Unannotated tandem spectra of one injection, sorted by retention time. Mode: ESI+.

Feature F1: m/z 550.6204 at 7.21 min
abundant (above 50% of base peak): [550.627]
low abundance (below 15%): [154.131,158.964,210.210,239.135,274.213,286.184,288.193,289.146,296.311,298.346,315.190,321.118,381.261,382.058,388.351,431.942,433.348,434.370,507.305,508.307,508.436,511.290,512.301,512.613,525.406,548.580]

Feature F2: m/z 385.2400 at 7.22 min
abundant (above 50% of base peak): [273.121]
less abundant (15-50%): [102.012,160.993]
low abundance (below 15%): [117.070,118.972,143.954,155.074,161.995,162.988,175.063,221.143,231.088,260.159,271.203,271.907,273.973,274.124,275.121,276.127,286.184,288.204,294.766,313.077,324.319,338.346]

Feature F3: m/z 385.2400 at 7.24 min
abundant (above 50% of base peak): [160.995,273.121]
less abundant (15-50%): [102.012]
low abundance (below 15%): [118.970,161.995,162.991,231.101,274.124,275.117]

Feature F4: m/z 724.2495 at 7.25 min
abundant (above 50% of base peak): [385.245,683.239,685.235]
less abundant (15-50%): [273.124,386.250,667.196,684.241]
low abundance (below 15%): [121.076,219.167,227.179,260.170,282.348,289.201,322.990,333.041,359.047,387.247,399.116,415.111,417.095,431.096,623.061,646.685,668.203,683.412,685.429,686.236,704.222]

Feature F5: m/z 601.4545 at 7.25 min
abundant (above 50% of base peak): [135.116,260.165,261.158,263.129]
less abundant (15-50%): [127.082,213.151,221.106,245.186,255.249,262.189,271.193,301.204,513.351,598.524,598.877,599.508]

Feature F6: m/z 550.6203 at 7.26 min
abundant (above 50% of base peak): [261.169,296.330,298.347,365.254,375.225,381.259,508.315,509.326,512.312]
less abundant (15-50%): [177.170,207.117,258.149,270.228,271.204,299.359,304.198,510.336,511.286,548.502]

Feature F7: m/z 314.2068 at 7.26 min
abundant (above 50% of base peak): [314.209]
less abundant (15-50%): [175.062,188.069]
low abundance (below 15%): [134.066,146.055,147.068,159.064,172.083,176.064,186.058,187.061,189.078,200.069,201.071,202.085,203.128,207.071,214.082,215.091,312.205,312.360]

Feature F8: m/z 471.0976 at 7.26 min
abundant (above 50% of base peak): [469.384]
less abundant (15-50%): [172.113]
low abundance (below 15%): [102.099,116.058,128.141,133.065,165.163,174.112,179.178,197.983,263.202,286.038,328.327,362.191,427.290,429.305,430.316,431.303,468.388,471.096]

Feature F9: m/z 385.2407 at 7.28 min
abundant (above 50% of base peak): [160.994,273.119]
less abundant (15-50%): [102.012,385.243]
low abundance (below 15%): [118.973,161.994,162.989,231.103,274.124,275.115]

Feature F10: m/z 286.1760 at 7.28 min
abundant (above 50% of base peak): [175.061,186.055,286.179]
low abundance (below 15%): [89.034,105.037,133.042,146.062,147.065,148.067,156.084,160.075,172.071,173.087,174.052,176.068,184.078,185.077,187.058,188.071,189.074,198.086,199.060,200.069,201.080,202.082,214.086,216.007,284.192]

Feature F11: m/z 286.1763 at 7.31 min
abundant (above 50% of base peak): [175.061,186.055,286.178]
less abundant (15-50%): [188.067]
low abundance (below 15%): [91.054,119.077,129.065,130.066,132.077,146.057,147.066,159.064,160.074,162.040,172.073,174.054,176.066,184.073,187.055,189.076,196.075,200.071,201.079,202.084,214.082,237.167,244.128,284.213]

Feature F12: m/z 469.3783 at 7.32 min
abundant (above 50% of base peak): [469.385]
less abundant (15-50%): [172.114]
low abundance (below 15%): [116.050,135.115,155.932,158.120,163.137,241.159,246.154,270.310,299.346,313.200,354.082,428.291,462.480,466.528,467.379,467.538]

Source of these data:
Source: Pseudomonas aeruginosa
Acquired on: microTOF LC
Genotype: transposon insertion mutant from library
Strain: PA14
Extract: ethyl acetate/methanol
Title: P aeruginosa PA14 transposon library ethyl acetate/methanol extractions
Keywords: proteomics
MassIVE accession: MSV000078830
